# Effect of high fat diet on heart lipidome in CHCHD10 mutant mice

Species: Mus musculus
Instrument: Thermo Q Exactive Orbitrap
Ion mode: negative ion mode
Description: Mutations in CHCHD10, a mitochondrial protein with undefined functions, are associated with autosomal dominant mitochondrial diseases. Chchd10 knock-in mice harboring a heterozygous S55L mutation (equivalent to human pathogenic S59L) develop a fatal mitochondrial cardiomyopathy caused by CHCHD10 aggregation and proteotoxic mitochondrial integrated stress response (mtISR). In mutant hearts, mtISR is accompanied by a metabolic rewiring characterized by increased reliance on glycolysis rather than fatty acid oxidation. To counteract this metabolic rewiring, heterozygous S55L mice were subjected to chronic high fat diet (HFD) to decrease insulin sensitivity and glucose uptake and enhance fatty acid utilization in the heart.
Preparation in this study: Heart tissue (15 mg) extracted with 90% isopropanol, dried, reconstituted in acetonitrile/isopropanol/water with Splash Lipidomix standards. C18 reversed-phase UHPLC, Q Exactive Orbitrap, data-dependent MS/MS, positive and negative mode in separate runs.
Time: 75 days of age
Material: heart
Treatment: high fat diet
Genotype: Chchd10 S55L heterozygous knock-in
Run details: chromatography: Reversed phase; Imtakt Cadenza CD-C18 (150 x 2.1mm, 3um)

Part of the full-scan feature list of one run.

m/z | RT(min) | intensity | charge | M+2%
818.535 | 17.28 | 1.7e6 | 1 | -
1478.022 | 17.28 | 7.5e5 | 1 | 42
1546.085 | 17.30 | 7.2e5 | 1 | -
786.529 | 17.33 | 1.5e7 | 1 | -
1504.038 | 17.33 | 1.3e6 | 1 | 47
920.564 | 17.33 | 8.3e5 | 1 | -
852.576 | 17.35 | 3.8e7 | 1 | 24
862.597 | 17.35 | 3.8e6 | 1 | 16
764.524 | 17.37 | 1.2e8 | 1 | 13
832.512 | 17.37 | 2.6e6 | 1 | -
1572.100 | 17.37 | 1.1e6 | 1 | 58
1530.052 | 17.39 | 1.9e6 | 1 | 49
911.566 | 17.41 | 4.0e6 | 1 | 18
1548.098 | 17.41 | 9.4e5 | 1 | 44
797.605 | 17.43 | 1.4e7 | 1 | 12
761.582 | 17.43 | 2.5e6 | 1 | 11
796.598 | 17.43 | 9.7e5 | - | -
848.545 | 17.43 | 9.2e5 | 1 | -
887.566 | 17.45 | 6.9e7 | 1 | 16
790.538 | 17.45 | 6.4e6 | 1 | 13
810.566 | 17.49 | 2.0e7 | 1 | 14
1223.763 | 17.51 | 1.8e6 | 1 | 33
955.554 | 17.51 | 9.8e5 | 1 | 20
776.549 | 17.55 | 6.4e5 | - | -
1207.769 | 17.56 | 7.7e6 | 1 | 27
840.576 | 17.56 | 5.8e6 | 1 | 14
816.578 | 17.56 | 8.4e5 | 1 | 14
899.566 | 17.58 | 1.7e6 | 1 | 17
782.496 | 17.58 | 9.9e5 | 1 | 15
714.508 | 17.60 | 4.0e7 | 1 | 11
866.593 | 17.62 | 7.6e5 | - | -
1462.028 | 17.64 | 2.0e6 | 1 | 50
746.514 | 17.68 | 2.5e8 | 1 | 13
1494.033 | 17.68 | 8.1e6 | 1 | 51
814.501 | 17.68 | 3.9e6 | 1 | 13
580.495 | 17.68 | 1.7e6 | 1 | 11
809.510 | 17.68 | 1.1e6 | - | -
836.545 | 17.70 | 2.4e7 | 1 | 16
776.522 | 17.70 | 5.1e6 | 1 | 16
1488.043 | 17.70 | 2.7e6 | 1 | 47
597.485 | 17.70 | 7.1e5 | 1 | -
740.525 | 17.72 | 4.2e7 | 1 | 12
1520.048 | 17.76 | 4.1e6 | 1 | 56
1514.056 | 17.76 | 1.2e6 | 1 | -
808.511 | 17.76 | 8.0e5 | - | -
772.529 | 17.78 | 1.3e8 | 1 | 14
812.545 | 17.78 | 9.3e6 | 1 | 14
812.582 | 17.79 | 6.9e6 | 1 | 13
840.517 | 17.79 | 2.6e6 | 1 | 18
1546.064 | 17.79 | 1.8e6 | 1 | 59
1233.784 | 17.79 | 7.5e5 | 1 | 27
786.565 | 17.83 | 4.1e6 | 1 | -
838.597 | 17.85 | 8.9e6 | 1 | 15
816.577 | 17.87 | 6.3e6 | 1 | 33
761.534 | 17.87 | 2.1e6 | 1 | 11
1580.106 | 17.87 | 8.4e5 | 1 | -
842.592 | 17.87 | 7.4e5 | 1 | -
854.592 | 17.89 | 2.1e7 | 1 | 16
904.608 | 17.89 | 8.3e5 | 1 | -
864.613 | 17.89 | 7.4e5 | 1 | -
913.581 | 17.91 | 1.2e7 | 1 | 20
946.580 | 17.91 | 4.4e6 | 1 | -
799.549 | 17.91 | 1.0e6 | 1 | -
878.592 | 17.93 | 2.8e8 | 1 | 17
895.582 | 17.93 | 2.3e6 | 1 | -
219.651 | 17.93 | 7.4e5 | - | -
868.564 | 17.95 | 2.5e6 | 1 | 38
764.524 | 17.97 | 3.0e7 | 1 | -
887.565 | 17.97 | 1.4e7 | 1 | 17
878.521 | 17.97 | 1.2e6 | 1 | 24
1598.116 | 17.97 | 9.8e5 | 1 | -
1582.117 | 17.97 | 8.4e5 | 1 | 47
948.586 | 17.97 | 7.5e5 | - | -
798.544 | 17.99 | 6.9e5 | - | -
776.553 | 18.04 | 1.1e6 | - | -
1543.146 | 18.04 | 9.7e5 | 1 | 42
790.539 | 18.06 | 2.4e7 | 1 | 14
709.552 | 18.06 | 2.3e7 | 1 | 11
708.546 | 18.06 | 1.6e6 | - | -
673.482 | 18.06 | 1.1e6 | 1 | 12
858.528 | 18.08 | 6.7e5 | 1 | -
766.536 | 18.10 | 5.3e6 | 1 | 11
788.581 | 18.10 | 1.8e6 | 1 | -
1556.107 | 18.10 | 1.0e6 | 1 | 57
836.582 | 18.12 | 4.2e6 | 1 | -
790.502 | 18.14 | 2.2e6 | 1 | 14
1446.034 | 18.14 | 1.2e6 | 1 | 43
814.596 | 18.14 | 8.6e5 | 1 | -
722.514 | 18.16 | 8.9e7 | 1 | 12
752.523 | 18.16 | 5.4e6 | 1 | 13
1456.075 | 18.18 | 1.5e6 | 1 | 42
838.560 | 18.20 | 1.7e7 | 1 | 16
846.548 | 18.20 | 1.6e6 | 1 | 12
1472.049 | 18.20 | 1.2e6 | 1 | 49
778.561 | 18.22 | 8.6e7 | 1 | 13
1482.090 | 18.22 | 2.9e6 | 1 | 42
816.518 | 18.22 | 1.3e6 | 1 | 13
760.529 | 18.22 | 1.2e6 | - | -
1512.121 | 18.22 | 9.8e5 | 1 | 57
768.531 | 18.22 | 8.1e5 | 1 | 40
1498.064 | 18.22 | 7.1e5 | 1 | 58
748.529 | 18.24 | 9.0e7 | 1 | 13
1508.106 | 18.24 | 2.8e6 | 1 | 33
1538.136 | 18.24 | 2.4e6 | 1 | 47
795.551 | 18.24 | 1.2e6 | 1 | -
718.538 | 18.24 | 1.0e6 | 1 | 12
842.594 | 18.24 | 7.2e5 | - | -
862.560 | 18.24 | 6.8e5 | - | -
592.529 | 18.25 | 5.3e6 | 1 | 8
863.566 | 18.25 | 4.7e6 | 1 | 19
872.562 | 18.25 | 2.0e6 | 1 | 18
643.526 | 18.25 | 1.5e6 | 1 | -
794.545 | 18.25 | 1.1e6 | - | -
565.510 | 18.27 | 2.6e6 | 1 | 29
1279.069 | 18.27 | 1.6e6 | 1 | 38
1535.182 | 18.27 | 1.5e6 | 1 | 56
821.566 | 18.27 | 1.4e6 | 1 | 18
1253.053 | 18.27 | 9.9e5 | 1 | 37
1221.784 | 18.27 | 5.9e5 | - | -
804.577 | 18.29 | 1.9e8 | 1 | 14
775.598 | 18.29 | 4.0e7 | 1 | 13
1564.153 | 18.29 | 3.2e6 | 1 | 50
744.554 | 18.29 | 2.2e6 | 1 | 10
843.589 | 18.29 | 7.7e5 | - | -
575.539 | 18.31 | 5.6e7 | 1 | 8
774.545 | 18.31 | 9.4e6 | 1 | -
574.532 | 18.31 | 4.0e6 | - | -
529.532 | 18.31 | 1.8e6 | 1 | 6
1558.120 | 18.31 | 1.1e6 | 1 | 52
1588.151 | 18.31 | 9.7e5 | 1 | 85
715.573 | 18.31 | 9.6e5 | 1 | 11
553.496 | 18.33 | 6.6e5 | 1 | -
1585.194 | 18.35 | 1.7e6 | 1 | 51
854.592 | 18.37 | 4.0e8 | 1 | 16
922.580 | 18.37 | 3.5e6 | 1 | 21
794.573 | 18.37 | 3.2e6 | 1 | 19
844.564 | 18.37 | 2.7e6 | 1 | -
213.651 | 18.37 | 1.1e6 | - | -
871.582 | 18.41 | 2.0e6 | 1 | -
880.607 | 18.43 | 4.0e7 | 1 | 17
728.524 | 18.45 | 1.8e6 | 1 | 12
1321.078 | 18.45 | 1.2e6 | 1 | 50
889.581 | 18.46 | 3.3e6 | 1 | 24
816.555 | 18.46 | 2.3e6 | 1 | -
1550.114 | 18.46 | 1.6e6 | 1 | 56
698.513 | 18.48 | 8.3e6 | 1 | 10
750.545 | 18.48 | 7.0e6 | 1 | 14
766.540 | 18.48 | 5.9e6 | 1 | 12
801.613 | 18.50 | 9.2e6 | 1 | 12
760.530 | 18.50 | 4.3e6 | 1 | 21
1547.154 | 18.50 | 9.5e5 | 1 | 45
853.536 | 18.50 | 8.3e5 | - | -
1490.060 | 18.50 | 7.7e5 | 1 | -
791.124 | 18.50 | 6.8e5 | 1 | -
790.540 | 18.52 | 4.9e8 | 1 | 14
1582.085 | 18.52 | 1.5e7 | 1 | 61
858.527 | 18.52 | 4.3e6 | 1 | 16
1542.087 | 18.52 | 7.4e5 | 1 | 42
1516.073 | 18.54 | 5.7e5 | 1 | -
788.546 | 18.56 | 1.6e7 | 1 | -
724.530 | 18.56 | 5.5e6 | 1 | 13
790.601 | 18.56 | 2.1e6 | - | -
858.615 | 18.56 | 8.1e5 | - | -
776.558 | 18.58 | 4.0e6 | 1 | -
1576.132 | 18.60 | 1.1e7 | 1 | 56
1574.138 | 18.62 | 5.4e5 | 1 | -
830.593 | 18.64 | 5.1e8 | 1 | 14
775.549 | 18.64 | 5.2e6 | - | -
770.570 | 18.64 | 4.5e6 | 1 | 16
862.596 | 18.64 | 2.4e6 | 1 | -
838.597 | 18.64 | 2.3e6 | 1 | -
207.651 | 18.64 | 1.3e6 | - | -
900.586 | 18.64 | 8.2e5 | - | -
207.901 | 18.64 | 6.2e5 | - | -
1365.976 | 18.66 | 6.1e5 | - | -
820.564 | 18.67 | 3.2e6 | 1 | 40
830.487 | 18.67 | 1.1e6 | 1 | -
831.661 | 18.67 | 8.7e5 | - | -
898.580 | 18.69 | 5.1e6 | 1 | -
847.581 | 18.69 | 2.8e6 | 1 | -
831.222 | 18.69 | 5.9e5 | 1 | -
748.529 | 18.75 | 3.1e7 | 1 | -
1534.122 | 18.75 | 1.5e6 | 1 | 52
892.610 | 18.75 | 1.0e6 | 1 | -
778.537 | 18.75 | 6.4e5 | - | -
726.545 | 18.77 | 7.3e5 | 1 | -
762.547 | 18.77 | 5.6e5 | 1 | -
690.508 | 18.79 | 1.2e6 | 1 | -
814.559 | 18.79 | 5.9e5 | - | -
774.545 | 18.81 | 7.3e6 | - | -
1261.815 | 18.81 | 8.1e5 | 1 | 29
716.524 | 18.85 | 1.4e7 | 1 | 11
1552.132 | 18.85 | 4.1e6 | 1 | 44
906.623 | 18.85 | 3.6e6 | 1 | 17
1251.795 | 18.85 | 1.3e6 | 1 | 33
1516.075 | 18.85 | 7.2e5 | 1 | -
835.531 | 18.87 | 2.8e6 | 1 | -
1558.082 | 18.87 | 1.4e6 | 1 | -
801.566 | 18.87 | 1.3e6 | 1 | 23
1484.070 | 18.87 | 1.1e6 | 1 | 57
840.612 | 18.88 | 2.5e6 | 1 | 19
767.103 | 18.88 | 7.3e5 | - | -
766.540 | 18.94 | 6.0e8 | 1 | 13
880.608 | 18.94 | 4.0e7 | 1 | 17
1534.085 | 18.94 | 2.9e7 | 1 | 53
834.528 | 18.94 | 6.1e6 | - | -
1560.099 | 18.94 | 3.7e6 | 1 | 49
1235.799 | 18.94 | 2.7e6 | 1 | 27
864.612 | 18.94 | 1.8e6 | 1 | 28
829.535 | 18.94 | 1.4e6 | 1 | -
1556.064 | 18.94 | 9.1e5 | 1 | -
765.984 | 18.94 | 7.9e5 | 1 | -
792.555 | 18.96 | 3.9e7 | 1 | 15
736.531 | 18.96 | 1.8e6 | 1 | 11
777.611 | 18.96 | 1.2e6 | 1 | 17
1578.147 | 18.98 | 4.4e6 | 1 | 48
796.583 | 19.00 | 7.6e5 | - | -
846.578 | 19.00 | 5.7e5 | - | -
856.608 | 19.02 | 6.8e7 | 1 | 16
762.572 | 19.02 | 1.4e6 | 1 | -
873.600 | 19.04 | 7.0e5 | 1 | -
788.581 | 19.06 | 5.7e6 | 1 | 5
818.593 | 19.06 | 4.7e6 | 1 | 13
838.597 | 19.06 | 2.4e6 | 1 | -
924.596 | 19.06 | 1.0e6 | 1 | 22
789.614 | 19.08 | 4.0e6 | 1 | 15
868.607 | 19.10 | 2.4e6 | 1 | 17
1510.085 | 19.11 | 3.0e6 | 1 | 43
1554.147 | 19.11 | 1.6e6 | 1 | 41
805.534 | 19.11 | 6.6e5 | 1 | -
810.527 | 19.13 | 4.3e6 | 1 | 14
1528.131 | 19.13 | 6.7e5 | 1 | 47
742.540 | 19.15 | 2.7e8 | 1 | 12
1486.086 | 19.15 | 7.8e6 | 1 | 42
599.501 | 19.17 | 3.1e6 | - | -
780.554 | 19.17 | 2.4e6 | 1 | 13
582.511 | 19.19 | 1.1e7 | 1 | 8
800.560 | 19.19 | 2.2e6 | 1 | -
804.554 | 19.19 | 2.0e6 | 1 | 16
774.545 | 19.21 | 2.2e8 | 1 | -
1518.091 | 19.21 | 9.1e6 | 1 | 49
764.584 | 19.21 | 2.0e6 | 1 | -
1494.090 | 19.21 | 1.4e6 | 1 | 40
1542.088 | 19.21 | 1.1e6 | 1 | -
750.545 | 19.23 | 3.2e7 | 1 | -
1550.095 | 19.23 | 4.8e6 | 1 | 60
815.630 | 19.23 | 1.7e6 | 1 | -
1526.096 | 19.23 | 1.4e6 | 1 | 66
600.505 | 19.23 | 1.2e6 | 1 | -
837.540 | 19.23 | 7.5e5 | - | -
842.532 | 19.25 | 3.6e6 | 1 | 19
774.604 | 19.25 | 8.0e5 | - | -
790.596 | 19.27 | 4.0e6 | 1 | 13
840.613 | 19.32 | 1.7e6 | 1 | 16
866.629 | 19.32 | 8.2e5 | 1 | -
814.595 | 19.32 | 6.8e5 | 1 | -
882.623 | 19.34 | 4.1e7 | 1 | 16
608.526 | 19.34 | 5.2e6 | 1 | 9
844.608 | 19.34 | 4.5e6 | 1 | 17
625.517 | 19.34 | 2.4e6 | 1 | 11
598.498 | 19.34 | 6.2e5 | - | -
818.570 | 19.36 | 1.4e6 | 1 | 14
950.610 | 19.36 | 1.3e6 | 1 | 15
906.624 | 19.36 | 1.0e6 | 1 | -
1568.104 | 19.36 | 1.0e6 | 1 | -
1536.100 | 19.36 | 7.8e5 | 1 | -
899.615 | 19.36 | 6.4e5 | 1 | 22
792.555 | 19.42 | 1.4e8 | 1 | 14
860.543 | 19.42 | 3.8e6 | 1 | 18
1586.116 | 19.42 | 2.4e6 | 1 | 53
855.551 | 19.42 | 5.9e5 | 1 | 17
753.560 | 19.44 | 3.3e6 | 1 | 5
1570.116 | 19.44 | 9.2e5 | 1 | 56
762.544 | 19.44 | 5.8e5 | 1 | -
1562.115 | 19.46 | 1.2e6 | 1 | 51
768.555 | 19.48 | 3.2e7 | 1 | 14
1249.816 | 19.48 | 9.2e5 | 1 | 31
836.544 | 19.50 | 1.0e6 | - | -
756.555 | 19.52 | 5.4e5 | - | -
674.513 | 19.54 | 1.0e6 | 1 | 15
730.540 | 19.54 | 9.7e5 | 1 | 15
1544.106 | 19.54 | 9.2e5 | 1 | 68
1185.736 | 19.56 | 1.0e7 | 1 | 27
780.555 | 19.56 | 4.2e6 | 1 | 16
1520.105 | 19.56 | 7.0e5 | 1 | 42
750.545 | 19.57 | 1.0e8 | 1 | 13
700.529 | 19.57 | 9.2e6 | 1 | -
818.533 | 19.57 | 2.5e6 | 1 | 13
1502.096 | 19.57 | 1.5e6 | 1 | 56
813.541 | 19.57 | 6.2e5 | 1 | -
874.578 | 19.57 | 6.0e5 | 1 | -
1528.111 | 19.59 | 8.4e5 | 1 | -
1512.138 | 19.59 | 7.1e5 | 1 | 54
806.593 | 19.61 | 2.6e7 | 1 | 13
776.560 | 19.63 | 3.5e7 | 1 | -
1538.153 | 19.65 | 3.1e6 | 1 | 56
1564.167 | 19.65 | 1.4e6 | 1 | 51
1594.198 | 19.65 | 9.1e5 | 1 | 51
822.580 | 19.67 | 2.3e6 | 1 | 40
832.608 | 19.69 | 2.4e8 | 1 | 14
900.596 | 19.69 | 4.5e6 | 1 | 16
849.597 | 19.69 | 2.5e6 | 1 | -
208.154 | 19.69 | 5.9e5 | - | -
1591.238 | 19.71 | 2.1e6 | 1 | 52
772.585 | 19.71 | 2.0e6 | 1 | 16
803.629 | 19.73 | 5.2e7 | 1 | 14
908.640 | 19.73 | 6.6e5 | - | -
871.616 | 19.75 | 1.3e6 | 1 | -
743.604 | 19.75 | 1.2e6 | 1 | 15
842.591 | 19.75 | 1.1e6 | 1 | -
702.541 | 19.75 | 9.7e5 | 1 | 16
855.660 | 19.77 | 1.1e7 | 1 | 17
1582.178 | 19.77 | 9.7e5 | 1 | 50
756.556 | 19.79 | 1.9e6 | 1 | 15
820.620 | 19.79 | 6.5e5 | 1 | -
794.571 | 19.80 | 5.1e7 | 1 | 13
858.623 | 19.80 | 3.2e7 | 1 | 16
753.564 | 19.80 | 2.8e6 | 1 | -
818.571 | 19.80 | 2.4e6 | 1 | -
862.559 | 19.80 | 1.2e6 | 1 | -
816.578 | 19.80 | 7.5e5 | 1 | -
1211.751 | 19.80 | 7.1e5 | 1 | 30
788.562 | 19.82 | 1.0e6 | 1 | -
778.576 | 19.84 | 9.2e6 | 1 | 13
726.545 | 19.86 | 2.4e7 | 1 | 12
829.645 | 19.86 | 1.5e7 | 1 | 15
764.560 | 19.86 | 8.6e5 | 1 | -
926.611 | 19.88 | 1.1e6 | 1 | 15
794.537 | 19.88 | 9.9e5 | - | -
596.526 | 19.88 | 8.7e5 | 1 | -
897.633 | 19.88 | 7.5e5 | 1 | -
581.527 | 19.90 | 3.8e7 | 1 | 8
649.514 | 19.90 | 2.3e6 | 1 | 9
598.517 | 19.92 | 1.4e7 | 1 | 8
571.498 | 19.92 | 3.1e6 | 1 | 32
875.614 | 19.92 | 7.1e5 | - | -
1279.827 | 19.92 | 5.6e5 | 1 | 36
802.577 | 19.96 | 1.3e6 | 1 | -
1263.832 | 19.96 | 9.5e5 | 1 | 29
776.561 | 20.04 | 2.3e7 | 1 | -
844.548 | 20.04 | 1.4e6 | 1 | -
718.540 | 20.06 | 4.0e6 | 1 | 10
729.565 | 20.06 | 8.7e5 | 1 | -
820.586 | 20.09 | 7.2e5 | 1 | -
744.556 | 20.11 | 5.9e7 | 1 | 12
1490.118 | 20.11 | 1.0e6 | 1 | 43
812.544 | 20.13 | 3.7e6 | 1 | 13
875.687 | 20.15 | 1.8e6 | 1 | 15
829.534 | 20.15 | 8.9e5 | 1 | -
807.551 | 20.15 | 7.4e5 | 1 | 13
880.531 | 20.15 | 6.0e5 | 1 | 12
764.561 | 20.17 | 7.1e5 | 1 | -
805.645 | 20.21 | 1.1e6 | 1 | 12
884.640 | 20.23 | 1.2e6 | - | -
770.572 | 20.25 | 6.0e6 | 1 | 13
846.624 | 20.25 | 2.5e6 | 1 | 15
800.627 | 20.27 | 1.3e6 | 1 | 14
849.671 | 20.27 | 8.6e5 | 1 | 13
790.600 | 20.27 | 6.1e5 | 1 | 25
885.637 | 20.29 | 1.2e6 | 1 | 12
838.561 | 20.29 | 6.1e5 | 1 | -
817.646 | 20.31 | 1.0e7 | 1 | 15
1187.752 | 20.31 | 3.4e6 | 1 | 26
828.593 | 20.31 | 1.2e6 | 1 | -
802.577 | 20.39 | 1.5e7 | 1 | 16
778.577 | 20.41 | 3.1e7 | 1 | -
843.661 | 20.41 | 5.2e6 | 1 | 15
846.564 | 20.41 | 2.1e6 | 1 | -
870.564 | 20.41 | 1.1e6 | 1 | -
1213.768 | 20.41 | 7.6e5 | 1 | 31
792.614 | 20.43 | 1.3e6 | 1 | 13
863.555 | 20.43 | 7.3e5 | 1 | -
610.542 | 20.50 | 1.5e7 | 1 | 9
627.533 | 20.50 | 1.2e7 | 1 | 9
600.514 | 20.50 | 4.0e6 | 1 | 33
678.530 | 20.50 | 7.2e5 | 1 | 12
780.592 | 20.58 | 6.7e6 | 1 | 13
848.580 | 20.58 | 7.7e5 | 1 | -
653.548 | 20.62 | 6.9e6 | 1 | 10
626.529 | 20.62 | 2.2e6 | - | -
796.587 | 20.62 | 7.4e5 | 1 | 15
636.558 | 20.64 | 9.1e6 | 1 | 10
778.577 | 20.70 | 1.2e7 | 1 | -
860.640 | 20.70 | 5.0e6 | 1 | 17
702.545 | 20.70 | 2.0e6 | 1 | 40
805.596 | 20.70 | 1.2e6 | - | -
847.646 | 20.70 | 9.5e5 | - | -
857.676 | 20.72 | 4.3e7 | 1 | 16
728.561 | 20.72 | 7.2e6 | 1 | -
834.624 | 20.72 | 4.7e6 | 1 | 13
925.664 | 20.72 | 3.1e6 | 1 | 18
874.666 | 20.72 | 2.3e6 | 1 | 15
797.649 | 20.72 | 7.6e5 | 1 | 18
771.634 | 20.82 | 1.1e6 | 1 | 14
831.661 | 20.84 | 6.0e7 | 1 | 15
899.648 | 20.84 | 4.3e6 | 1 | 17
821.633 | 20.84 | 1.4e6 | 1 | 35
844.609 | 20.84 | 6.7e5 | 1 | 19
848.650 | 20.85 | 3.5e6 | 1 | 15
916.638 | 20.85 | 6.8e5 | 1 | 16
